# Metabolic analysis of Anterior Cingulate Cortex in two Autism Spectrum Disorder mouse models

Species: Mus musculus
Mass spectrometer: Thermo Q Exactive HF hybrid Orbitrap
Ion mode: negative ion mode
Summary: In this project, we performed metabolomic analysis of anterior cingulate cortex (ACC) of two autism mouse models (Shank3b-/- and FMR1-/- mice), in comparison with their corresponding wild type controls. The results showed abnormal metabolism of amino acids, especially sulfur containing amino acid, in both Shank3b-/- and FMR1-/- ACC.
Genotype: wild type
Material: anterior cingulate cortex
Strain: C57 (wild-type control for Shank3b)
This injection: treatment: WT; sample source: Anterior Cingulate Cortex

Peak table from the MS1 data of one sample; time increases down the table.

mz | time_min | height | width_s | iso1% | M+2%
251.9864 | 13.89 | 9.7e4 | 60 | - | -
347.2602 | 13.90 | 4.9e5 | 9 | 21 | -
314.2341 | 13.90 | 4.1e5 | 4 | - | -
333.2212 | 13.90 | 1.3e5 | 6 | - | -
547.3868 | 13.90 | 9.9e4 | 5 | - | -
885.5529 | 13.92 | 2.8e5 | 35 | - | -
215.8601 | 13.92 | 9.7e4 | 98 | - | -
148.0283 | 13.93 | 2.4e5 | 135 | - | -
412.3191 | 13.93 | 1.7e5 | 4 | - | -
323.2350 | 13.93 | 1.1e5 | 5 | - | -
393.1726 | 13.93 | 6.8e5 | 5 | - | -
279.1639 | 13.93 | 3.5e5 | 3 | - | -
623.3460 | 13.93 | 2.3e5 | 3 | - | -
511.0206 | 13.93 | 2.1e5 | 4 | - | -
488.1303 | 13.93 | 2.0e5 | 4 | 52 | -
115.9165 | 13.93 | 1.8e5 | 18 | - | -
279.1974 | 13.93 | 1.7e5 | 5 | - | -
440.0412 | 13.93 | 1.7e5 | 3 | - | -
633.3695 | 13.93 | 1.5e5 | 4 | - | -
465.1033 | 13.93 | 1.5e5 | 6 | - | -
183.0132 | 13.93 | 1.4e5 | 3 | - | -
304.9110 | 13.93 | 1.2e5 | 6 | - | -
433.2602 | 13.93 | 1.2e5 | 10 | - | -
645.3282 | 13.94 | 2.4e5 | 3 | - | -
427.0894 | 13.94 | 2.1e5 | 7 | - | -
517.3548 | 13.94 | 2.0e5 | 5 | - | -
487.1318 | 13.94 | 1.9e5 | 7 | - | -
306.9079 | 13.94 | 1.6e5 | 6 | - | -
102.7744 | 13.94 | 1.5e5 | 4 | - | -
365.1791 | 13.94 | 1.5e5 | 5 | - | -
160.8993 | 13.94 | 1.0e5 | 30 | - | -
341.2130 | 13.95 | 6.7e5 | 4 | 29 | -
281.2127 | 13.95 | 4.0e5 | 6 | - | -
532.2585 | 13.95 | 9.7e4 | 24 | - | -
257.2128 | 13.97 | 7.9e5 | 5 | - | -
471.3352 | 13.97 | 3.7e5 | 7 | 35 | -
381.3406 | 13.97 | 2.6e5 | 7 | - | -
313.2394 | 13.98 | 5.9e5 | 5 | 19 | -
619.4453 | 13.98 | 2.4e5 | 4 | - | -
397.1698 | 13.98 | 2.2e5 | 5 | - | -
241.8546 | 13.98 | 9.8e4 | 101 | - | -
524.2178 | 13.98 | 9.6e4 | 34 | - | -
283.2285 | 14.00 | 8.8e5 | 6 | - | -
315.2548 | 14.00 | 4.4e5 | 4 | - | -
284.2239 | 14.00 | 2.9e5 | 4 | - | -
535.3868 | 14.00 | 2.0e5 | 4 | - | -
165.8379 | 14.00 | 1.1e5 | 31 | - | -
263.2022 | 14.01 | 4.7e5 | 4 | - | -
369.1379 | 14.01 | 2.9e5 | 4 | - | -
591.4135 | 14.01 | 2.8e5 | 4 | - | -
383.1937 | 14.01 | 2.5e5 | 10 | 41 | -
225.2230 | 14.01 | 2.5e5 | 6 | - | -
669.4581 | 14.01 | 1.4e5 | 5 | - | -
566.2290 | 14.03 | 1.3e5 | 30 | - | -
149.0247 | 14.05 | 3.3e5 | 171 | - | -
685.3220 | 14.05 | 1.8e5 | 5 | - | -
886.5549 | 14.05 | 1.7e5 | 29 | - | -
395.1544 | 14.05 | 1.5e5 | 9 | - | -
287.2235 | 14.06 | 8.2e5 | 5 | - | -
421.2270 | 14.06 | 4.3e5 | 5 | - | -
115.9231 | 14.06 | 3.6e5 | 9 | - | -
666.0613 | 14.06 | 2.9e5 | 6 | 61 | -
323.2602 | 14.06 | 2.5e5 | 16 | - | -
358.2969 | 14.06 | 1.5e5 | 10 | - | -
301.1668 | 14.08 | 1.1e6 | 6 | 17 | -
321.2210 | 14.08 | 5.5e5 | 4 | - | -
361.1881 | 14.08 | 2.8e5 | 6 | - | -
381.0717 | 14.08 | 2.5e5 | 13 | - | -
321.2109 | 14.09 | 1.1e6 | 4 | - | -
400.3078 | 14.09 | 2.5e5 | 8 | - | -
360.2225 | 14.09 | 2.4e5 | 4 | - | -
116.9519 | 14.09 | 1.6e5 | 31 | - | -
321.2993 | 14.09 | 1.3e5 | 20 | - | -
463.2529 | 14.09 | 1.0e5 | 15 | - | -
541.1793 | 14.11 | 7.4e5 | 4 | 32 | -
322.2761 | 14.11 | 3.3e5 | 8 | - | -
115.9446 | 14.11 | 3.3e5 | 19 | - | -
429.3341 | 14.11 | 1.5e5 | 4 | - | -
381.0856 | 14.12 | 4.1e5 | 17 | 25 | -
419.1220 | 14.12 | 2.9e5 | 5 | - | -
382.2963 | 14.12 | 2.3e5 | 9 | - | -
367.2861 | 14.12 | 2.1e5 | 5 | - | -
381.1773 | 14.12 | 1.4e5 | 6 | - | -
430.3549 | 14.12 | 1.1e5 | 4 | - | -
790.5634 | 14.14 | 7.8e5 | 54 | - | -
384.3127 | 14.14 | 6.7e5 | 11 | 19 | -
331.2500 | 14.14 | 4.3e5 | 4 | - | -
585.2059 | 14.14 | 4.1e5 | 4 | - | -
324.2917 | 14.14 | 2.4e5 | 6 | - | -
388.1494 | 14.14 | 1.9e5 | 35 | - | -
116.9065 | 14.14 | 1.5e5 | 35 | - | -
386.1519 | 14.14 | 1.3e5 | 42 | - | -
443.0665 | 14.15 | 3.5e5 | 46 | 41 | -
629.2320 | 14.15 | 2.1e5 | 4 | - | -
321.0916 | 14.15 | 1.4e5 | 15 | - | -
381.2596 | 14.15 | 1.1e5 | 10 | - | -
621.2968 | 14.17 | 5.6e5 | 4 | - | -
481.2586 | 14.17 | 3.2e5 | 4 | - | -
410.2483 | 14.17 | 1.1e5 | 9 | - | -
617.3594 | 14.18 | 1.1e6 | 5 | 35 | -
283.2285 | 14.18 | 8.5e5 | 7 | 20 | -
489.2479 | 14.18 | 2.5e5 | 38 | - | -
891.5973 | 14.18 | 2.1e5 | 51 | - | -
208.9221 | 14.18 | 1.9e5 | 27 | - | -
375.2759 | 14.18 | 1.9e5 | 4 | - | -
299.2600 | 14.20 | 7.6e5 | 5 | - | -
661.3860 | 14.20 | 7.4e5 | 4 | 40 | -
337.1860 | 14.20 | 6.8e5 | 17 | - | -
381.2433 | 14.20 | 4.7e5 | 47 | - | -
791.5668 | 14.20 | 4.2e5 | 43 | - | -
151.0203 | 14.20 | 2.7e5 | 235 | - | -
653.3033 | 14.20 | 2.6e5 | 5 | - | -
115.9256 | 14.20 | 2.3e5 | 20 | - | -
878.4999 | 14.20 | 1.4e5 | 33 | - | -
856.5728 | 14.20 | 1.4e5 | 39 | - | -
436.2049 | 14.20 | 1.0e5 | 25 | - | -
423.1158 | 14.21 | 1.0e6 | 6 | 17 | -
407.1883 | 14.21 | 8.6e5 | 6 | 26 | -
651.3779 | 14.21 | 4.9e5 | 4 | - | -
705.4123 | 14.21 | 4.6e5 | 5 | - | -
673.3599 | 14.21 | 3.7e5 | 4 | - | -
441.1056 | 14.21 | 3.7e5 | 6 | - | -
395.1538 | 14.21 | 3.3e5 | 4 | - | -
501.1480 | 14.21 | 3.1e5 | 6 | - | -
647.3855 | 14.21 | 3.0e5 | 6 | - | -
549.1456 | 14.21 | 2.5e5 | 30 | - | -
165.0413 | 14.21 | 2.4e5 | 4 | - | -
502.1460 | 14.21 | 2.4e5 | 5 | - | -
379.1941 | 14.21 | 2.0e5 | 4 | - | -
106.2783 | 14.21 | 1.8e5 | 5 | - | -
749.4378 | 14.21 | 1.8e5 | 5 | - | -
525.0358 | 14.21 | 1.7e5 | 4 | - | -
535.1300 | 14.21 | 1.7e5 | 21 | - | -
561.4024 | 14.21 | 1.7e5 | 5 | - | -
436.1355 | 14.21 | 1.7e5 | 23 | - | -
521.2250 | 14.21 | 1.0e5 | 31 | - | -
224.0282 | 14.23 | 2.7e5 | 4 | - | -
479.1190 | 14.23 | 2.1e5 | 5 | - | -
132.9007 | 14.23 | 1.7e5 | 119 | - | -
506.1389 | 14.23 | 1.5e5 | 19 | - | -
163.8409 | 14.23 | 1.0e5 | 37 | - | -
434.2382 | 14.25 | 9.5e5 | 5 | 34 | -
643.2910 | 14.25 | 6.9e5 | 5 | 32 | -
526.3162 | 14.25 | 4.4e5 | 6 | - | -
452.2793 | 14.25 | 3.3e5 | 5 | - | -
257.2130 | 14.25 | 2.6e5 | 15 | - | -
865.5817 | 14.25 | 1.1e5 | 37 | - | -
381.3416 | 14.26 | 4.0e5 | 22 | - | -
658.4205 | 14.26 | 2.9e5 | 4 | - | -
432.1570 | 14.26 | 1.9e5 | 18 | - | -
338.1886 | 14.26 | 1.6e5 | 19 | - | -
377.2328 | 14.26 | 1.5e5 | 21 | - | -
793.5797 | 14.26 | 1.4e5 | 21 | - | -
278.9258 | 14.26 | 1.1e5 | 15 | - | -
289.0320 | 14.26 | 1.0e5 | 5 | - | -
590.2518 | 14.28 | 1.0e6 | 5 | 39 | -
142.0678 | 14.28 | 5.6e5 | 5 | - | -
481.2368 | 14.28 | 4.3e5 | 5 | - | -
593.4292 | 14.28 | 3.7e5 | 4 | - | -
890.5944 | 14.28 | 3.7e5 | 47 | - | -
445.2406 | 14.28 | 3.5e5 | 33 | 38 | -
668.1951 | 14.28 | 3.1e5 | 5 | - | -
488.2509 | 14.28 | 2.9e5 | 32 | - | -
441.1810 | 14.28 | 2.7e5 | 19 | - | -
625.1881 | 14.28 | 2.3e5 | 4 | - | -
142.0713 | 14.28 | 2.0e5 | 5 | - | -
102.9324 | 14.28 | 1.1e5 | 51 | - | -
832.5725 | 14.28 | 1.1e5 | 18 | - | -
386.2379 | 14.29 | 5.5e5 | 4 | - | -
333.2269 | 14.29 | 5.3e5 | 5 | - | -
293.2128 | 14.29 | 4.1e5 | 6 | - | -
115.9431 | 14.29 | 3.8e5 | 5 | - | -
381.1604 | 14.29 | 3.7e5 | 31 | - | -
627.3810 | 14.29 | 3.0e5 | 6 | - | -
445.1369 | 14.29 | 2.6e5 | 4 | - | -
152.9964 | 14.29 | 2.4e5 | 6 | - | -
769.3800 | 14.29 | 2.4e5 | 6 | - | -
367.2171 | 14.29 | 2.0e5 | 6 | - | -
845.6124 | 14.29 | 2.0e5 | 30 | - | -
397.2373 | 14.29 | 1.9e5 | 9 | - | -
116.9525 | 14.29 | 1.5e5 | 9 | - | -
439.2368 | 14.29 | 1.3e5 | 6 | - | -
309.2056 | 14.31 | 1.1e6 | 5 | - | -
299.2600 | 14.31 | 1.1e6 | 5 | 20 | -
289.2199 | 14.31 | 5.2e5 | 5 | - | -
327.1277 | 14.31 | 4.6e5 | 5 | - | -
404.1624 | 14.31 | 3.9e5 | 5 | - | -
115.9258 | 14.31 | 3.9e5 | 7 | - | -
563.4185 | 14.31 | 3.7e5 | 4 | - | -
115.9171 | 14.31 | 3.6e5 | 6 | - | -
403.1637 | 14.31 | 3.5e5 | 5 | - | -
284.2323 | 14.31 | 1.8e5 | 4 | - | -
188.0403 | 14.31 | 1.1e5 | 6 | - | -
354.2448 | 14.32 | 5.5e5 | 5 | - | -
321.2439 | 14.32 | 1.5e5 | 12 | - | -
450.2637 | 14.34 | 9.5e5 | 6 | 21 | -
599.4184 | 14.34 | 5.8e5 | 5 | 41 | -
459.1381 | 14.34 | 2.4e5 | 31 | - | -
360.2552 | 14.35 | 7.1e5 | 5 | - | -
381.1857 | 14.35 | 5.8e5 | 38 | - | -
507.2744 | 14.35 | 4.5e5 | 5 | - | -
736.2639 | 14.35 | 3.8e5 | 6 | 69 | 49
626.3837 | 14.35 | 3.7e5 | 20 | - | -
454.2145 | 14.35 | 1.1e5 | 4 | - | -
763.3272 | 14.35 | 1.0e5 | 6 | - | -
449.3287 | 14.37 | 5.0e5 | 5 | - | -
305.2161 | 14.37 | 3.4e5 | 18 | - | -
383.2924 | 14.37 | 3.2e5 | 5 | - | -
403.1962 | 14.37 | 2.3e5 | 47 | - | -
680.3441 | 14.37 | 1.9e5 | 7 | - | -
748.5315 | 14.38 | 2.7e5 | 20 | 47 | -
478.2952 | 14.38 | 2.1e5 | 6 | - | -
519.1565 | 14.38 | 1.6e5 | 22 | - | -
431.3177 | 14.40 | 3.0e5 | 4 | - | -
492.2300 | 14.40 | 1.2e5 | 9 | - | -
327.2913 | 14.40 | 1.0e5 | 6 | - | -
381.1915 | 14.41 | 6.9e5 | 17 | - | -
387.1480 | 14.41 | 5.8e5 | 43 | - | -
381.3504 | 14.41 | 5.7e5 | 35 | 22 | -
578.3289 | 14.41 | 3.2e5 | 4 | - | -
368.2011 | 14.41 | 2.8e5 | 45 | - | -
419.2447 | 14.41 | 1.7e5 | 23 | - | -
435.1339 | 14.43 | 7.1e5 | 18 | - | -
388.2868 | 14.43 | 5.9e5 | 5 | - | -
431.1551 | 14.43 | 5.2e5 | 31 | - | -
409.2457 | 14.43 | 4.5e5 | 30 | - | -
819.5972 | 14.43 | 4.3e5 | 33 | 40 | -
381.3562 | 14.43 | 4.2e5 | 15 | - | -
444.2438 | 14.43 | 4.1e5 | 25 | - | -
311.2056 | 14.43 | 3.8e5 | 6 | - | -
325.2756 | 14.43 | 3.8e5 | 5 | - | -
491.1224 | 14.43 | 3.6e5 | 29 | - | -
397.1698 | 14.43 | 3.4e5 | 4 | - | -
341.2510 | 14.43 | 3.4e5 | 4 | - | -
430.1588 | 14.43 | 2.6e5 | 28 | - | -
200.9898 | 14.43 | 2.3e5 | 18 | - | -
776.2945 | 14.43 | 2.1e5 | 6 | - | -
487.2546 | 14.43 | 2.0e5 | 37 | - | -
480.1424 | 14.43 | 2.0e5 | 22 | - | -
490.1259 | 14.43 | 1.7e5 | 26 | - | -
493.1180 | 14.43 | 1.5e5 | 9 | - | -
624.2052 | 14.44 | 1.1e6 | 5 | 44 | -
1049.5665 | 14.44 | 1.1e6 | 4 | 60 | -
131.0704 | 14.44 | 9.3e5 | 6 | - | -
606.2828 | 14.44 | 7.0e5 | 6 | 47 | -
524.4995 | 14.44 | 5.9e5 | 7 | - | -
353.1434 | 14.44 | 5.8e5 | 5 | - | -
608.3213 | 14.44 | 5.4e5 | 5 | - | -
466.1268 | 14.44 | 4.3e5 | 24 | - | -
115.9435 | 14.44 | 3.8e5 | 12 | - | -
641.2187 | 14.44 | 3.6e5 | 5 | - | -
131.0735 | 14.44 | 3.4e5 | 5 | - | -
653.3022 | 14.44 | 3.3e5 | 5 | - | -
792.5761 | 14.44 | 3.3e5 | 38 | - | -
154.9479 | 14.44 | 3.1e5 | 11 | - | -
924.4571 | 14.44 | 3.0e5 | 4 | - | -
131.3213 | 14.44 | 2.7e5 | 5 | - | -
774.5370 | 14.44 | 2.5e5 | 13 | - | -
508.1362 | 14.44 | 2.3e5 | 18 | - | -
720.3744 | 14.44 | 2.2e5 | 6 | - | -
115.9163 | 14.44 | 2.1e5 | 11 | - | -
167.0194 | 14.44 | 2.0e5 | 25 | - | -
836.5380 | 14.44 | 1.9e5 | 33 | - | -
504.1416 | 14.44 | 1.8e5 | 21 | - | -
419.1246 | 14.44 | 1.4e5 | 12 | - | -
420.2444 | 14.44 | 1.3e5 | 26 | - | -
223.0071 | 14.44 | 1.1e5 | 11 | - | -
335.2208 | 14.46 | 9.7e5 | 6 | 13 | -
359.2422 | 14.46 | 9.2e5 | 6 | - | -
342.2655 | 14.46 | 9.0e5 | 6 | - | -
1025.5661 | 14.46 | 5.9e5 | 4 | - | -
589.4336 | 14.46 | 5.6e5 | 7 | 50 | -
421.2041 | 14.46 | 5.5e5 | 5 | - | -
524.0662 | 14.46 | 5.3e5 | 8 | - | -
380.2601 | 14.46 | 4.9e5 | 4 | - | -
463.2264 | 14.46 | 4.6e5 | 4 | - | -
429.1802 | 14.46 | 4.5e5 | 6 | - | -
600.2047 | 14.46 | 4.2e5 | 5 | - | -
679.4080 | 14.46 | 3.7e5 | 6 | - | -
358.2460 | 14.46 | 3.6e5 | 5 | - | -
430.1785 | 14.46 | 3.4e5 | 6 | - | -
653.3957 | 14.46 | 3.0e5 | 4 | - | -
415.1827 | 14.46 | 3.0e5 | 24 | - | -
506.3495 | 14.46 | 2.9e5 | 4 | - | -
687.3390 | 14.46 | 2.7e5 | 4 | - | -
392.2354 | 14.46 | 2.6e5 | 15 | - | -
464.1291 | 14.46 | 2.5e5 | 24 | - | -
787.5337 | 14.46 | 2.0e5 | 7 | - | -
245.1947 | 14.46 | 2.0e5 | 15 | - | -
548.1485 | 14.46 | 1.8e5 | 21 | - | -
523.1484 | 14.46 | 1.8e5 | 10 | - | -
195.0273 | 14.46 | 1.2e5 | 14 | - | -
701.3533 | 14.48 | 1.1e6 | 5 | 37 | -
285.2440 | 14.48 | 6.4e5 | 7 | - | -
840.4884 | 14.48 | 6.3e5 | 4 | - | -
381.0806 | 14.48 | 6.1e5 | 21 | - | -
125.0704 | 14.48 | 4.2e5 | 5 | - | -
695.3131 | 14.48 | 3.9e5 | 5 | - | -
467.1222 | 14.48 | 3.7e5 | 9 | - | -
353.3069 | 14.48 | 3.7e5 | 6 | - | -
582.2824 | 14.48 | 3.2e5 | 4 | - | -
455.1212 | 14.48 | 2.5e5 | 4 | - | -
101.9246 | 14.48 | 2.4e5 | 218 | - | -
309.2443 | 14.48 | 2.1e5 | 6 | - | -
757.3804 | 14.48 | 2.0e5 | 8 | - | -
445.1738 | 14.48 | 1.8e5 | 19 | - | -
321.0883 | 14.48 | 1.8e5 | 19 | - | -
480.2117 | 14.48 | 1.4e5 | 16 | - | -
818.5935 | 14.49 | 8.4e5 | 49 | - | -
301.2180 | 14.49 | 6.9e5 | 5 | - | -
115.8994 | 14.49 | 3.9e5 | 20 | - | -
182.9791 | 14.49 | 3.0e5 | 13 | - | -
509.1328 | 14.49 | 2.5e5 | 31 | - | -
347.2434 | 14.51 | 8.6e5 | 16 | - | -
412.3444 | 14.51 | 5.9e5 | 6 | - | -
366.2020 | 14.51 | 3.0e5 | 18 | - | -
420.2296 | 14.51 | 2.4e5 | 6 | - | -
496.2694 | 14.52 | 1.0e6 | 4 | - | -
894.5691 | 14.52 | 9.0e5 | 4 | - | -
835.5350 | 14.52 | 5.7e5 | 52 | - | -
727.4113 | 14.52 | 4.8e5 | 5 | - | -
451.2545 | 14.52 | 3.0e5 | 7 | - | -
325.4463 | 14.54 | 1.1e6 | 3 | - | -
875.6465 | 14.54 | 9.3e5 | 4 | 65 | -
505.1936 | 14.54 | 8.9e5 | 4 | - | -
707.4580 | 14.54 | 8.8e5 | 4 | - | -
692.4442 | 14.54 | 7.2e5 | 4 | - | -
713.3536 | 14.54 | 7.0e5 | 7 | 46 | -
747.4693 | 14.54 | 6.6e5 | 4 | 61 | -
478.2145 | 14.54 | 4.8e5 | 20 | - | -
115.8981 | 14.54 | 4.5e5 | 17 | - | -
528.3104 | 14.54 | 4.3e5 | 4 | - | -
349.2245 | 14.54 | 4.0e5 | 20 | - | -
721.4750 | 14.54 | 3.7e5 | 4 | - | -
570.2847 | 14.55 | 6.5e5 | 4 | - | -
394.2336 | 14.55 | 4.3e5 | 13 | - | -
450.2625 | 14.55 | 4.2e5 | 4 | - | -
624.3163 | 14.55 | 4.1e5 | 4 | - | -
680.2362 | 14.57 | 7.9e5 | 5 | 69 | 64
481.3332 | 14.57 | 6.0e5 | 4 | - | -
405.2122 | 14.57 | 5.4e5 | 20 | - | -
741.4270 | 14.57 | 4.6e5 | 4 | - | -
368.2806 | 14.58 | 5.8e5 | 3 | - | -
650.3693 | 14.58 | 5.6e5 | 5 | - | -
665.3944 | 14.58 | 3.7e5 | 4 | - | -
563.4184 | 14.58 | 1.0e6 | 5 | - | -
822.5678 | 14.58 | 7.1e5 | 4 | - | -
722.4763 | 14.58 | 5.3e5 | 7 | - | -
204.0306 | 14.58 | 4.3e5 | 358 | - | -
101.1362 | 14.58 | 3.3e5 | 7 | - | -
723.4692 | 14.60 | 9.4e5 | 6 | - | -
423.2745 | 14.60 | 8.6e5 | 4 | - | -
522.2212 | 14.60 | 6.5e5 | 14 | - | -
306.0902 | 14.60 | 5.0e5 | 4 | - | -
285.2233 | 14.61 | 1.1e6 | 4 | - | -
407.2659 | 14.61 | 1.0e6 | 3 | - | -
929.6230 | 14.61 | 1.0e6 | 4 | 87 | -
156.3590 | 14.61 | 8.3e5 | 4 | - | -
239.0600 | 14.61 | 8.0e5 | 5 | - | -
302.2892 | 14.61 | 7.4e5 | 10 | - | -
302.4007 | 14.61 | 6.2e5 | 3 | - | -
1084.7976 | 14.61 | 6.0e5 | 4 | - | -
457.1681 | 14.61 | 4.9e5 | 4 | - | -
699.3653 | 14.61 | 3.1e5 | 13 | - | -
523.2188 | 14.61 | 6.5e5 | 13 | - | -
156.3626 | 14.61 | 5.7e5 | 4 | - | -
479.2115 | 14.61 | 4.9e5 | 9 | - | -
418.2318 | 14.63 | 8.5e5 | 17 | - | -
690.3994 | 14.63 | 3.8e5 | 6 | - | -
384.2614 | 14.64 | 1.1e6 | 3 | - | -
605.4565 | 14.64 | 1.1e6 | 3 | - | -
592.3276 | 14.64 | 8.8e5 | 4 | - | -
699.4181 | 14.64 | 7.0e5 | 7 | - | -
467.1218 | 14.64 | 5.3e5 | 9 | - | -
449.2197 | 14.64 | 5.1e5 | 12 | - | -
204.0909 | 14.64 | 3.1e5 | 22 | - | -
774.5680 | 14.66 | 8.5e5 | 3 | - | -
645.4415 | 14.66 | 8.5e5 | 3 | - | -
341.2510 | 14.66 | 6.9e5 | 4 | - | -
455.1954 | 14.66 | 6.9e5 | 4 | - | -
101.9341 | 14.66 | 5.5e5 | 26 | - | -
665.3942 | 14.66 | 4.9e5 | 6 | - | -
581.4568 | 14.66 | 4.3e5 | 3 | - | -
404.2154 | 14.66 | 3.9e5 | 6 | - | -
827.6449 | 14.66 | 3.4e5 | 3 | - | -
819.5967 | 14.66 | 3.3e5 | 10 | - | -
193.0158 | 14.66 | 1.7e5 | 6 | - | -
639.3990 | 14.66 | 1.1e6 | 12 | 55 | -
378.2193 | 14.66 | 9.2e5 | 12 | - | -
405.2117 | 14.66 | 8.5e5 | 8 | - | -
556.3531 | 14.66 | 7.8e5 | 3 | - | -
277.2185 | 14.66 | 5.2e5 | 4 | - | -
451.2550 | 14.66 | 4.8e5 | 5 | - | -
392.2355 | 14.66 | 4.7e5 | 8 | - | -
687.4044 | 14.66 | 4.4e5 | 12 | - | -
578.3112 | 14.66 | 4.0e5 | 3 | - | -
632.3585 | 14.66 | 2.9e5 | 8 | - | -
437.2385 | 14.66 | 2.8e5 | 6 | - | -
215.0055 | 14.66 | 2.8e5 | 3 | - | -
472.2113 | 14.66 | 2.2e5 | 8 | - | -
